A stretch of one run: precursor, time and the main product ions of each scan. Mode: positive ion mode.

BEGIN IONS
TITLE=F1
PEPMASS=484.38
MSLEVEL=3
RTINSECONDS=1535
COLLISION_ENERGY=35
371.3370 100
456.3098 93
END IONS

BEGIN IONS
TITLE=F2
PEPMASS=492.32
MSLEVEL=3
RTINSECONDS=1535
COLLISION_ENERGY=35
151.1424 68
168.0774 17
212.0448 100
213.2914 14
267.1760 6
276.1351 6
281.3172 6
287.0785 11
291.2912 21
311.0281 15
337.2603 9
364.2469 21
426.2941 15
430.3703 24
448.4489 45
455.2436 5
474.5182 29
475.3394 17
END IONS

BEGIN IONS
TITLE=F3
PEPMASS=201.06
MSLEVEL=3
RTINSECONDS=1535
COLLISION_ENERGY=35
173.0743 100
END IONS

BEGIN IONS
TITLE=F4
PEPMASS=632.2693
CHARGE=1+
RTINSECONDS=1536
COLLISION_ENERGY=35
247.0429 5
264.0184 6
369.1352 18
392.3914 9
465.3204 28
466.2994 14
483.3134 30
484.2553 5
501.3451 9
538.3586 4
539.4358 12
597.2781 17
614.3327 25
615.3716 100
END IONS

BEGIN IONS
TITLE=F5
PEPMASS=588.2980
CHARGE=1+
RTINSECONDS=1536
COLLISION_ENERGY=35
226.1073 7
244.0818 24
327.2108 8
359.1786 6
376.1786 33
377.2941 5
428.2307 8
439.1784 11
456.2124 100
457.2000 21
489.2162 4
553.4137 5
554.2465 5
570.4713 25
571.3511 37
572.3336 15
END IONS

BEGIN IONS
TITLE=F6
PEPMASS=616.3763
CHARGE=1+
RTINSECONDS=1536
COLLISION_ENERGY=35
371.3113 6
484.4034 9
599.4432 100
END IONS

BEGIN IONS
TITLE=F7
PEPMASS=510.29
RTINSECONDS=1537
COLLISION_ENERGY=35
173.1359 10
200.9606 36
212.1260 7
230.1935 17
267.2563 11
281.1924 5
285.2224 11
293.2139 10
294.2092 4
311.2808 14
312.2693 8
329.3701 29
364.2525 14
382.1700 11
443.4284 5
445.5401 5
448.4044 7
474.4250 5
492.3168 100
493.3569 17
500.5714 60
END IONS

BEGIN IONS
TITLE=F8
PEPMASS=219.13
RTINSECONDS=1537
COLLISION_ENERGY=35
132.0353 37
173.0962 75
201.0415 100
END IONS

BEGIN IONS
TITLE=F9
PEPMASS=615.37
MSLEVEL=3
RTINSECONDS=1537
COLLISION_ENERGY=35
312.2189 11
327.3018 4
351.1629 6
358.3403 8
369.3017 31
375.2526 63
397.0865 5
448.2457 9
459.4508 5
466.3608 95
468.2433 7
469.1855 5
482.3420 8
484.3212 54
500.1481 18
521.3915 4
526.2521 14
531.3972 4
539.3450 17
543.2698 17
549.3738 23
567.4069 22
579.3162 18
580.4446 9
597.3665 100
598.3564 33
END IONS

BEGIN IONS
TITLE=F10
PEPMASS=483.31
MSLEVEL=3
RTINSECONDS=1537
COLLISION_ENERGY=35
208.0302 5
350.1466 5
351.2299 12
368.2988 30
369.2682 16
394.4842 5
448.2753 7
465.5417 57
466.3322 100
END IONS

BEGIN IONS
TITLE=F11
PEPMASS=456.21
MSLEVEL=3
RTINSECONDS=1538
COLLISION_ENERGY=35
213.0324 6
226.1322 49
228.0995 8
244.0162 99
314.7485 4
327.3044 9
343.2296 43
357.1614 11
367.3997 5
385.2753 19
411.2609 19
428.3210 60
438.3526 37
439.2718 100
END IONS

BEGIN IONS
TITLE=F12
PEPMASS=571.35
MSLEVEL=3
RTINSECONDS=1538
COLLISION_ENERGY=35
213.1680 14
244.1538 11
272.2091 6
323.2885 9
324.0856 8
327.4359 6
340.2331 6
341.2980 18
358.5195 27
359.2759 87
385.0514 6
393.3096 9
439.2611 12
441.2222 5
454.2759 8
455.0607 6
456.2481 15
457.5121 7
458.3273 6
471.0524 6
472.3539 21
508.3837 10
525.3784 8
526.3250 9
536.2225 13
543.3146 7
553.3865 59
554.3708 100
END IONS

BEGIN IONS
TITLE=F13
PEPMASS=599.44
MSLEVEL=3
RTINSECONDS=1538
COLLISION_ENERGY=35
354.2486 9
368.2080 11
371.3633 39
385.3524 5
456.3852 5
467.3923 6
468.8013 7
469.4684 11
483.7115 8
484.4227 9
486.5416 23
501.5200 26
520.4054 7
527.5098 100
538.4804 11
539.5421 6
540.4479 8
555.4710 22
557.4713 5
564.4645 16
571.5401 12
581.5518 30
582.4609 21
END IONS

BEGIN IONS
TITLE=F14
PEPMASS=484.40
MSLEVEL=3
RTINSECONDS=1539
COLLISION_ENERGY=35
270.2121 7
328.5756 20
371.2275 94
399.3756 8
420.5413 12
440.4987 9
456.3586 100
466.5336 22
END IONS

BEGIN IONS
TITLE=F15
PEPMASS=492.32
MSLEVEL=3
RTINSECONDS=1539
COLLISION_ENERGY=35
151.0585 20
182.0415 13
212.0213 100
265.0899 16
311.2737 15
319.3710 9
364.1925 28
409.3042 7
430.4354 13
448.3098 16
456.1108 16
474.1498 11
END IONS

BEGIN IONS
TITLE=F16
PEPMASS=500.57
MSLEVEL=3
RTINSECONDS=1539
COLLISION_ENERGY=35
285.1787 24
343.5172 51
380.3378 30
401.7614 33
418.8400 12
427.7936 100
437.4450 17
469.6516 23
475.3203 33
479.0215 40
491.4957 86
END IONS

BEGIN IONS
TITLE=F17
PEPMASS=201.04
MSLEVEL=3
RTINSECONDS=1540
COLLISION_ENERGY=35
155.0112 6
173.0388 100
END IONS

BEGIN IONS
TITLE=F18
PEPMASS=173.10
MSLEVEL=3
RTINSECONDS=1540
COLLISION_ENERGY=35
69.9057 5
85.9485 33
86.9649 100
104.7784 6
116.9293 7
127.9419 59
143.1771 12
END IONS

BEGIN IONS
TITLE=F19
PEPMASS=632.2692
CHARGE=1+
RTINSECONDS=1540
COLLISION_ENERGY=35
264.1162 9
351.2076 4
369.1348 23
392.3027 10
465.2453 23
466.3620 14
483.2684 39
484.3379 4
501.3098 6
539.3997 11
597.3125 15
614.4875 43
615.3431 100
END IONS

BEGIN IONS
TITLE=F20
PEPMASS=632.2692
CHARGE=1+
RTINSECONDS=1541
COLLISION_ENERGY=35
246.9686 5
264.1381 13
369.1442 22
370.2884 10
392.2734 6
393.4153 4
465.2682 20
466.3504 35
467.4027 7
483.3779 37
484.3992 25
501.3511 8
539.3972 12
540.4133 6
597.3192 9
598.3246 15
614.5550 25
615.3771 91
616.3659 100
END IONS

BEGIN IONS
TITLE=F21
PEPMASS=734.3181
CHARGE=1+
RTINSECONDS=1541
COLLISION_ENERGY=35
346.2127 6
358.1402 10
359.0991 6
442.2197 5
457.0809 13
458.3100 13
475.1694 6
476.2568 13
504.3353 7
535.3318 4
543.3509 5
552.2482 8
553.2289 15
561.3365 10
570.2338 29
571.2301 71
588.2827 56
589.3448 100
698.9798 6
699.6956 5
700.4831 4
717.4265 19
END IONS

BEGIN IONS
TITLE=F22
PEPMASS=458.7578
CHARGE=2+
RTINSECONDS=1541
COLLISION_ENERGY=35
186.2020 14
244.0611 9
370.6290 10
375.1885 12
375.8253 12
379.3592 7
384.5674 26
393.3991 44
402.5215 24
406.6888 11
418.6668 7
436.0673 28
441.2423 24
443.3372 10
449.8513 44
450.4762 100
524.4301 11
542.4879 14
602.5822 14
655.9858 10
656.6714 12
657.5805 7
713.4550 14
731.4630 70
732.5751 24
768.4905 11
785.4628 15
812.4717 7
END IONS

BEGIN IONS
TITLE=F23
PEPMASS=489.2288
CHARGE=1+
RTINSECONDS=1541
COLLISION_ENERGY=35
244.1140 28
246.1093 21
358.2580 12
359.2560 11
444.2667 10
454.2056 4
455.2401 5
471.3745 36
472.2161 100
END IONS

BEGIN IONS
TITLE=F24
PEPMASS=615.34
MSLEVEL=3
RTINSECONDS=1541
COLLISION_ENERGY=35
209.1994 5
303.1964 4
309.2814 4
333.5763 4
369.2362 30
375.2728 49
402.8885 9
448.2579 8
465.7476 8
466.3993 45
481.9930 13
483.0589 9
484.3150 75
486.2715 10
500.2802 41
504.3130 6
526.3067 8
532.2606 5
539.4014 36
543.3274 15
549.4563 19
567.3521 12
579.3463 10
580.3934 9
587.2880 5
597.3486 100
598.2627 21
END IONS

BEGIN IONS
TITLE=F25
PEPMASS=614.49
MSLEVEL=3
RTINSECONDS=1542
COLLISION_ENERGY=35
244.1991 4
264.4236 4
312.2813 10
358.0020 6
369.3914 19
375.1700 45
448.4296 4
465.2314 24
466.3931 37
482.4439 13
483.3140 10
484.3256 57
486.3475 6
500.2657 15
521.3012 5
539.4426 13
543.4052 7
549.4241 20
552.2375 5
567.4582 24
579.3364 8
580.3301 5
596.5569 10
597.3151 100
598.3322 14
END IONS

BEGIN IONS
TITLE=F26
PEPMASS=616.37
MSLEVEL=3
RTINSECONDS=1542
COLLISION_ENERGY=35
351.3113 5
358.2184 14
359.3923 5
369.1591 9
370.3063 7
375.3055 19
376.1818 36
438.4026 8
466.3129 14
467.2506 44
483.2272 20
484.6116 19
485.2919 42
487.4839 6
500.6512 8
501.2619 14
519.3162 7
522.4286 12
532.6812 6
540.2243 44
544.3929 20
549.4909 9
550.4096 21
568.3298 25
580.0203 5
597.6728 10
598.3994 100
599.5153 20
END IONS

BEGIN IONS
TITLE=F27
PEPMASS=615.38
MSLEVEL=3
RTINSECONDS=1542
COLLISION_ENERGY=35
351.1473 9
352.0056 6
358.2475 6
369.1439 44
370.3430 6
375.2029 78
376.2351 8
387.2471 5
452.5684 6
465.3346 7
466.3578 75
467.3798 8
482.3483 24
484.2332 100
485.3558 10
486.2717 5
500.2036 30
526.4680 9
539.4282 40
543.6080 10
549.2527 34
550.3251 14
567.4477 37
571.5502 5
579.0828 13
580.4303 9
597.3085 78
598.4039 66
END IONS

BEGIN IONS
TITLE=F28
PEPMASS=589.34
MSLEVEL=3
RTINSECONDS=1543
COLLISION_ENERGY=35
326.1726 5
346.3986 7
347.2512 11
356.1785 4
358.2521 12
359.1629 4
442.5649 5
458.2009 5
535.4033 7
543.5427 10
553.2575 30
571.2089 100
END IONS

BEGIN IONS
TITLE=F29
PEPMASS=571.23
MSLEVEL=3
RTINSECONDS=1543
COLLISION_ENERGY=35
245.1504 5
245.9556 4
312.2050 4
327.3170 5
329.1719 5
358.0422 29
359.2120 11
407.2833 7
423.3685 11
424.0743 14
440.4071 6
442.1207 10
452.1747 5
457.5042 5
458.2282 20
509.6561 7
525.1141 6
535.3405 18
543.4762 8
552.4724 24
553.2162 100
END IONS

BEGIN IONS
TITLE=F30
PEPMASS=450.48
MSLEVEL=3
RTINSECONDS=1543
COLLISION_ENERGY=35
186.2070 5
280.2727 5
315.1415 5
320.3730 12
340.3849 5
353.1181 7
375.2885 9
376.1853 5
393.5207 25
394.4515 8
411.3459 7
424.5639 6
426.8279 12
427.6859 5
432.1197 7
432.7745 4
436.2016 8
441.5959 100
END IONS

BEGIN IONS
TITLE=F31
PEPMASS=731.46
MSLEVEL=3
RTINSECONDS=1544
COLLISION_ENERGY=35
357.2875 5
454.5104 5
536.3580 4
547.3315 15
564.4509 5
565.3401 16
582.2023 9
582.8585 5
600.2896 12
678.5463 5
695.4091 5
713.4720 100
714.5200 8
END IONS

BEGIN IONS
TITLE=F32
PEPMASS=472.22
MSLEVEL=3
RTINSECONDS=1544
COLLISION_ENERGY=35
226.0922 6
228.0753 5
244.1075 27
324.2278 7
341.1476 58
343.3200 5
359.1584 100
385.2148 19
427.2737 7
436.2237 6
437.2397 5
444.1496 62
454.1459 33
455.1516 32
END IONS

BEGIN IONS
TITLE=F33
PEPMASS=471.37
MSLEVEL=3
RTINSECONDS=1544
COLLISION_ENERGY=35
226.1910 9
244.1009 40
340.3733 20
341.1169 10
358.2848 45
359.2626 6
385.3926 34
405.2078 5
408.1630 5
426.1302 6
436.1476 5
437.2256 21
443.2831 22
453.3734 32
454.2042 100
END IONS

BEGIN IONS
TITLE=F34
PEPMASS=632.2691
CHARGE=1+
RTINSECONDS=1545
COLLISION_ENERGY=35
264.1420 8
369.1473 17
392.3224 6
465.3179 21
466.3119 12
483.2980 30
501.4054 7
538.3528 4
539.3589 13
597.3680 23
614.3388 25
615.3383 100
END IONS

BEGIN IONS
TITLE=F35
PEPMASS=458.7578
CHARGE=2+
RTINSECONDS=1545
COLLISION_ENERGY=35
186.1488 12
243.1859 6
244.0482 8
361.8605 6
375.5671 17
379.3803 7
384.4773 35
393.4567 49
402.5522 23
406.9541 12
427.4839 11
432.1255 7
436.0373 24
441.2298 13
443.2360 6
450.1779 100
450.9599 18
524.3932 10
542.4274 14
602.4710 15
603.4526 7
656.5342 14
713.4778 10
714.5522 6
731.4364 83
732.5093 22
768.5463 8
785.5561 16
END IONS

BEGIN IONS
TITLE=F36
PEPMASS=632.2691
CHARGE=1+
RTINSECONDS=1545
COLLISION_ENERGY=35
263.9769 9
369.1507 15
370.1980 11
392.2839 8
393.3317 6
465.2944 17
466.3360 32
467.3779 10
483.4127 31
484.3413 29
501.4293 8
502.3824 6
539.3465 10
540.2406 10
550.3676 6
567.4976 4
597.3366 12
598.4056 15
614.5655 28
615.3817 85
616.3311 100
END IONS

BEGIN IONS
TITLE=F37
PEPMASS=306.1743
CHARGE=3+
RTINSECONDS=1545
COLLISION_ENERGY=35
284.9548 31
290.9132 14
294.1748 10
393.3351 100
450.3416 7
END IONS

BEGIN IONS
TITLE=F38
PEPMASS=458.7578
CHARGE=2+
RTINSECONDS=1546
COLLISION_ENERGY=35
186.1698 10
244.1030 6
375.5997 27
384.6153 31
393.4953 52
402.4782 18
406.7920 13
407.4338 8
433.0557 9
435.8790 16
436.4966 13
441.1185 15
442.0414 11
443.4147 10
450.2357 100
451.1255 22
524.4249 7
542.5085 9
602.4005 18
603.4250 7
656.4892 16
713.4151 10
731.4615 71
732.4836 22
733.5090 7
768.5281 8
785.5054 12
786.5029 10
END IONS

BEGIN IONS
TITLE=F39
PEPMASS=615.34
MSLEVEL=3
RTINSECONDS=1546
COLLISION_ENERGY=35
258.3099 4
312.0511 8
351.0479 11
369.3716 32
375.2823 50
397.1846 5
420.2308 15
448.4570 5
465.4144 13
466.3486 75
482.3693 15
484.2190 81
500.3610 31
521.1347 7
526.4362 13
539.3275 50
543.4592 17
549.3687 31
567.3146 23
569.6096 12
579.3705 11
580.3333 6
596.7576 23
597.4461 100
598.4553 27
END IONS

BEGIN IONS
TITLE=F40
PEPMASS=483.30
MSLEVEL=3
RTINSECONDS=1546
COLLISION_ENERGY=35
209.0525 4
350.1648 4
368.2569 24
369.2030 16
422.5042 5
438.0728 7
448.1447 6
465.2660 69
466.3726 100
END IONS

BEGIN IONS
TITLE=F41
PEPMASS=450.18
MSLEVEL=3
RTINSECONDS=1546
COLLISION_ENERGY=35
243.1593 6
297.3615 10
315.2532 7
326.0612 5
328.9673 4
344.3724 6
366.8479 19
375.1805 13
376.1607 21
384.2315 15
385.1068 23
393.3157 26
393.9696 28
398.2272 6
407.4498 5
409.7378 11
411.3087 14
413.2396 5
419.0204 4
423.4508 4
424.7931 9
427.3205 13
428.2082 8
431.8141 6
432.4997 24
435.2934 9
441.1908 100
441.9418 53
END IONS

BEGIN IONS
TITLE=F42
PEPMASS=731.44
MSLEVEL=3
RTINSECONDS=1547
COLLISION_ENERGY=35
369.3358 8
435.9296 6
471.3807 5
474.1956 10
547.0268 13
564.4005 6
565.4763 10
582.5210 22
600.4789 10
695.5832 6
696.3713 5
713.4593 100
END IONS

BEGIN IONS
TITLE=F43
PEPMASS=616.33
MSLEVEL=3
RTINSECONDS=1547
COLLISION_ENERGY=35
229.0852 7
358.1315 8
369.1525 13
370.3281 17
375.2968 33
376.2574 33
466.3134 43
467.3074 47
482.3478 11
483.2117 14
484.2944 70
485.3245 36
500.3027 12
501.3925 32
511.1699 6
513.3698 6
532.3835 7
539.2729 10
540.4357 34
544.4305 10
549.3827 16
550.4355 38
567.4010 10
568.5001 40
588.2458 6
597.3751 35
598.3145 100
599.4847 21
END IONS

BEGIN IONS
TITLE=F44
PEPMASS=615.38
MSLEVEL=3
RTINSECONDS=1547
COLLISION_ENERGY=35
244.0368 8
309.5829 12
357.3367 14
358.2604 20
369.2341 23
375.2993 86
376.2571 11
448.3221 16
466.1486 97
482.3455 32
484.3085 100
485.4003 8
500.3483 28
501.2966 11
526.4415 13
528.2844 10
532.4536 8
539.4258 79
543.1359 18
549.2968 26
550.3611 8
563.2194 8
567.4520 28
569.2535 11
579.3134 15
580.4542 17
597.3116 93
598.3200 77
END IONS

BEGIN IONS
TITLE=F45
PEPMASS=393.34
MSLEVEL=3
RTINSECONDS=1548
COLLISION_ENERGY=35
361.9882 11
366.7867 12
370.5225 8
375.6613 38
376.3664 6
379.3034 6
384.5371 100
385.3493 5
END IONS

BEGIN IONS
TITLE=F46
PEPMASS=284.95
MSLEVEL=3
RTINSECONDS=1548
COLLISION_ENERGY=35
129.0354 10
226.1527 5
240.0849 5
256.1566 18
260.5064 10
262.3774 7
264.2499 4
266.2083 6
269.9907 15
273.5004 33
275.5918 6
279.2401 100
END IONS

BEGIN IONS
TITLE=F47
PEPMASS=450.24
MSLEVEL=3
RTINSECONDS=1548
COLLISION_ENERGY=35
186.0297 12
239.9706 5
297.3732 15
317.8563 5
329.1560 5
339.3185 12
344.2191 10
353.3596 10
357.2954 5
361.6349 12
367.1033 9
375.3636 4
376.6727 14
385.0213 35
393.4124 13
398.3470 9
418.6024 25
421.9021 18
423.4342 5
425.0597 6
427.7209 13
432.3109 48
433.5527 15
436.0784 8
441.2729 100
442.1260 22
END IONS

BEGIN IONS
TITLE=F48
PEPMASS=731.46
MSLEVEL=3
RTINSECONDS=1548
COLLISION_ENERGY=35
343.0308 8
357.2953 9
454.5144 4
456.4703 6
547.1869 12
564.4018 6
565.2410 13
579.6237 5
582.4515 13
583.5252 7
600.3433 14
695.8975 13
713.5386 100
END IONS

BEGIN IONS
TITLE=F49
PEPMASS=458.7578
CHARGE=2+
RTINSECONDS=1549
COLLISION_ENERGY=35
186.1094 14
243.1350 9
244.1083 7
315.1939 8
352.7493 6
366.8571 7
375.7596 11
384.5732 27
393.4378 47
402.2988 21
406.8085 15
407.4290 6
433.0178 7
436.1101 30
441.2619 14
443.3232 12
450.1508 100
450.9178 18
524.3737 10
542.2792 14
602.4731 20
656.5011 13
713.4465 12
714.5297 7
731.4627 66
732.5391 26
768.4830 11
785.5255 17
END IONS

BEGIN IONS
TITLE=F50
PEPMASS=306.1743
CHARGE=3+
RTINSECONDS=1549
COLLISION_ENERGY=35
284.9474 38
290.9496 15
294.3378 13
384.4378 6
393.3413 100
450.4063 7
END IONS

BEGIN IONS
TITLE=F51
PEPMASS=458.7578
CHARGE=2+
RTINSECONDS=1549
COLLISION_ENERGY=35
186.0643 13
243.0397 9
244.1441 9
366.8295 9
375.5728 28
384.4840 38
385.3640 9
393.4164 69
402.4650 31
406.9333 28
436.0423 42
441.3182 30
442.0582 10
443.3441 9
449.8204 53
450.5294 100
451.4245 12
542.5139 15
602.4921 13
603.4630 9
639.4670 9
656.3896 20
713.4853 14
731.4734 86
732.4242 34
768.5007 11
785.5644 22
786.5356 10
END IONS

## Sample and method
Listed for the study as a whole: food metagenome, blank sample
Acquired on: LTQ-FT (Thermo Fisher Scientific)
Sample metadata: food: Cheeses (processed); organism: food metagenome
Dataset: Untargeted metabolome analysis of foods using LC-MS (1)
